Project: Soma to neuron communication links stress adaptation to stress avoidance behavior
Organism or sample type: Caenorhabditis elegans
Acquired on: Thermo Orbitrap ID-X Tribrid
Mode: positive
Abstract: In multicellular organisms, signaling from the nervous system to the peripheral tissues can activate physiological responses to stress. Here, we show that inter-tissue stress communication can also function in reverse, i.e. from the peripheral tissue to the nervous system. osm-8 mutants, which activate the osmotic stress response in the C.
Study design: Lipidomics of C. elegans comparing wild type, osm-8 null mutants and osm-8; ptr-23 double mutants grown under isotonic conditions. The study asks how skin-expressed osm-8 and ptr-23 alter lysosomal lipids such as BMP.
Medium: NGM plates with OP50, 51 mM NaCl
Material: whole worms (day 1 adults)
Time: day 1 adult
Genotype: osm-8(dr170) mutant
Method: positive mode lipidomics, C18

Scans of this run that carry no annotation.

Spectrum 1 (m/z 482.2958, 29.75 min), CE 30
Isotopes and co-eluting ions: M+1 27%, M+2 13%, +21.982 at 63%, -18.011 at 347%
m/z  Rel. Int.
81.9408  94.9
93.9575  100.0
121.0885  98.3

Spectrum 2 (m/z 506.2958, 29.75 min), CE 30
m/z  Rel. Int.
59.0605  52.3
75.2173  54.1
80.8558  57.8
88.1121  100.0
99.0442  80.6
102.2378  47.6
187.5158  42.6
307.6095  46.3

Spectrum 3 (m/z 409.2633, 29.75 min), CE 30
m/z  Rel. Int.
68.9836  91.5
79.0542  93.9
345.0821  96.0
364.6598  100.0

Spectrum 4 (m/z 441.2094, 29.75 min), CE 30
m/z  Rel. Int.
85.6314  95.4
111.2248  100.0
124.5369  82.6
159.8313  95.4
204.9477  82.7
298.2878  94.2

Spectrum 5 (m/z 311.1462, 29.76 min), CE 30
m/z  Rel. Int.
59.8134  70.5
63.7993  69.2
77.3042  70.1
123.0805  100.0
167.2114  63.9
311.1480  68.4

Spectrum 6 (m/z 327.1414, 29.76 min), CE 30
m/z  Rel. Int.
79.9981  76.1
82.2479  83.5
107.9298  79.8
127.3582  83.9
220.8800  100.0

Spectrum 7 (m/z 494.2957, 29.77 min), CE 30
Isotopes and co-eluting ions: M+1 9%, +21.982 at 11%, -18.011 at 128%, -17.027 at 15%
m/z  Rel. Int.
57.1251  81.6
57.8218  84.7
70.6118  79.7
85.0991  100.0
101.5031  82.7
102.6499  72.6
146.3715  76.3
181.0695  70.7
225.1134  83.4
244.7137  78.7

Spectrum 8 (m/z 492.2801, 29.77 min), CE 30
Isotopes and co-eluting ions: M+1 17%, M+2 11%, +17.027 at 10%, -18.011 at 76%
m/z  Rel. Int.
52.9704  85.5
70.9124  76.3
115.0759  89.7
119.1050  100.0
473.4985  84.0

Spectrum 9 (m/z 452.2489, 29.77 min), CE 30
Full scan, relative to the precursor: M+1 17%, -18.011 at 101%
m/z  Rel. Int.
58.1028  87.3
75.2790  100.0
180.8005  83.3

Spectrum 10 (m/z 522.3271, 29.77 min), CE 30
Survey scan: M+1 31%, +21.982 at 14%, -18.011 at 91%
m/z  Rel. Int.
78.8036  95.3
207.0562  100.0
334.7401  91.3

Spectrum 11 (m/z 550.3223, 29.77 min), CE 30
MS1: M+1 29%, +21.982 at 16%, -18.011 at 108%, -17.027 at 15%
m/z  Rel. Int.
59.2980  100.0
114.5675  78.5
131.6837  76.7
271.4122  81.8
461.1297  93.5
470.3472  89.0

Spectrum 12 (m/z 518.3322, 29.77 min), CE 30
m/z  Rel. Int.
81.9023  51.6
88.1121  100.0
94.0993  51.9
214.8437  62.1
249.2822  58.6

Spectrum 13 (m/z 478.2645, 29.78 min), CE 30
m/z  Rel. Int.
59.0603  59.6
66.9708  53.3
88.1120  82.4
97.0648  60.1
99.0441  100.0
99.0798  63.1
101.0607  55.7
103.0679  51.8
113.1516  47.3
155.2016  55.1
157.0872  59.5
169.0854  60.0
253.7726  52.2
393.0588  49.2
406.0842  58.7

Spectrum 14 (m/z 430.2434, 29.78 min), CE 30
m/z  Rel. Int.
50.1051  36.9
63.3416  34.4
74.0966  44.1
76.2449  32.3
88.1119  100.0
93.3161  31.8
107.5120  32.9
121.8964  35.4
237.3673  38.0

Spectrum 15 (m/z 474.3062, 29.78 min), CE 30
m/z  Rel. Int.
58.5681  72.0
59.2638  70.2
72.4016  72.0
72.6468  63.0
73.4319  78.6
88.1122  100.0
93.8735  61.8
96.3488  61.6
101.2414  67.3
109.5278  60.8
123.0802  82.3

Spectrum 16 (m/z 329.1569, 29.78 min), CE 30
m/z  Rel. Int.
52.4458  94.5
74.8083  100.0
104.2629  85.8
127.3683  91.2
183.0632  88.6
216.3248  92.5
244.4626  89.0
316.5881  93.7

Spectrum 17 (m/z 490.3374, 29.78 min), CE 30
m/z  Rel. Int.
59.0606  34.7
72.0859  33.6
88.1120  100.0
95.0859  39.0
100.9993  35.4
387.7613  35.3

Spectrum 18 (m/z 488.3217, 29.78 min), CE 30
m/z  Rel. Int.
59.0605  37.7
88.1117  100.0
111.5510  35.5

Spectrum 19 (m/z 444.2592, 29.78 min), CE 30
m/z  Rel. Int.
88.1119  100.0
97.0648  67.9
359.4285  70.9
442.5052  72.0

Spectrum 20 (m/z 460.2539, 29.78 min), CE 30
m/z  Rel. Int.
69.3889  67.2
88.1121  100.0
102.1275  59.2

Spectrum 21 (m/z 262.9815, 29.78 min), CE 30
m/z  Rel. Int.
54.6153  17.9
56.0933  17.3
57.2932  21.3
90.5200  22.2
99.0807  31.9
99.0908  19.3
99.6753  21.5
104.9918  100.0

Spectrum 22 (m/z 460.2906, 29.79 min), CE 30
m/z  Rel. Int.
57.0396  49.2
59.0604  100.0
74.0970  58.4
88.1122  99.1

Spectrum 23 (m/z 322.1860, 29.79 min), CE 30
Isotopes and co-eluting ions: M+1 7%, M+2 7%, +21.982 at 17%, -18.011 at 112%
m/z  Rel. Int.
50.1712  87.0
57.0332  100.0
61.2056  83.9
197.6620  92.8
205.1517  80.1

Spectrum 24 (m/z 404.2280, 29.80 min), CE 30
m/z  Rel. Int.
56.5071  45.5
88.1121  100.0
121.0994  44.4
221.4414  46.6
356.7879  45.7

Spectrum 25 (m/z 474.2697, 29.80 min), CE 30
m/z  Rel. Int.
57.0798  51.8
88.1121  100.0
123.0810  55.7
389.8057  52.8

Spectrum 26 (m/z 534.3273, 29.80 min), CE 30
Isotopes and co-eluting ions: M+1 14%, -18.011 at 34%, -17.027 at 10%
m/z  Rel. Int.
85.6982  73.4
88.1117  100.0
90.3884  68.6
105.6943  62.7
108.1321  72.4
490.3525  72.5

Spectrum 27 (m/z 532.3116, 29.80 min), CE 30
m/z  Rel. Int.
88.1120  100.0
213.8880  61.6
416.1992  58.8
443.8266  66.3

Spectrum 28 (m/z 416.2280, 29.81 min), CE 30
m/z  Rel. Int.
74.0966  71.6
74.6766  46.0
88.1120  100.0
136.9657  49.5

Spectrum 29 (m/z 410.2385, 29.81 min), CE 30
m/z  Rel. Int.
71.3815  73.2
80.0835  69.2
97.0642  92.2
105.5953  100.0

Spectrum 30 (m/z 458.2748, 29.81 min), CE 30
m/z  Rel. Int.
88.1118  100.0
103.8842  49.7
119.3070  58.1
257.7743  54.6

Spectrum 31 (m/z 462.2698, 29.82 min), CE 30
m/z  Rel. Int.
88.1119  100.0
97.0644  99.8
99.0436  67.2
102.1274  70.1
155.0742  52.5
293.6889  51.7
397.1690  56.1

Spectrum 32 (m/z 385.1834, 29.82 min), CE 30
m/z  Rel. Int.
88.1123  100.0
97.0648  87.8
118.8629  62.2
137.0581  77.9

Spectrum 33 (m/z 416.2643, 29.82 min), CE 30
m/z  Rel. Int.
75.0523  36.9
88.1120  100.0
102.1275  39.8
234.9267  36.2
364.0751  42.5

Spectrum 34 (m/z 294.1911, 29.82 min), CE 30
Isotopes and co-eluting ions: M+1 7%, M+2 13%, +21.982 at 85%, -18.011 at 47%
m/z  Rel. Int.
53.8146  100.0
122.1521  93.8
245.7521  94.6

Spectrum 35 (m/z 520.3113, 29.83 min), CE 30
m/z  Rel. Int.
66.0889  53.3
88.1119  80.8
97.0649  100.0
123.0058  58.7
123.8584  52.0
204.2401  62.6

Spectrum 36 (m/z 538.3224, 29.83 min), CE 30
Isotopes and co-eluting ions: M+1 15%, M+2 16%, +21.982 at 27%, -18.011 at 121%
m/z  Rel. Int.
58.9663  80.6
95.9728  100.0
113.0402  91.7
196.9884  93.1

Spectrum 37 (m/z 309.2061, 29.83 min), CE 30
m/z  Rel. Int.
123.0797  100.0
205.2470  98.3
215.1164  88.3

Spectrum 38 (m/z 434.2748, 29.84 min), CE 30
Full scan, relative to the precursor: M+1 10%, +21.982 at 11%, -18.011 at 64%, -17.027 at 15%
m/z  Rel. Int.
59.0605  54.9
74.0963  100.0
88.1120  66.7
97.0645  90.3
99.0436  64.5
182.9542  51.5
294.0293  63.2
381.3753  54.3

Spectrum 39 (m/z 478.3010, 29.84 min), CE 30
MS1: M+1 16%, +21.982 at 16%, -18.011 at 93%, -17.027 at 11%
m/z  Rel. Int.
56.0637  74.5
59.0603  100.0
93.8847  60.8
99.0440  90.5
101.0601  78.8
320.6710  73.1
448.7836  62.2

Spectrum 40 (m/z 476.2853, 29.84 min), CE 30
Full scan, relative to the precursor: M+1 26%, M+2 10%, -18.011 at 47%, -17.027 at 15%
m/z  Rel. Int.
59.0603  100.0
74.0962  81.8
94.0696  59.4
99.0445  64.8
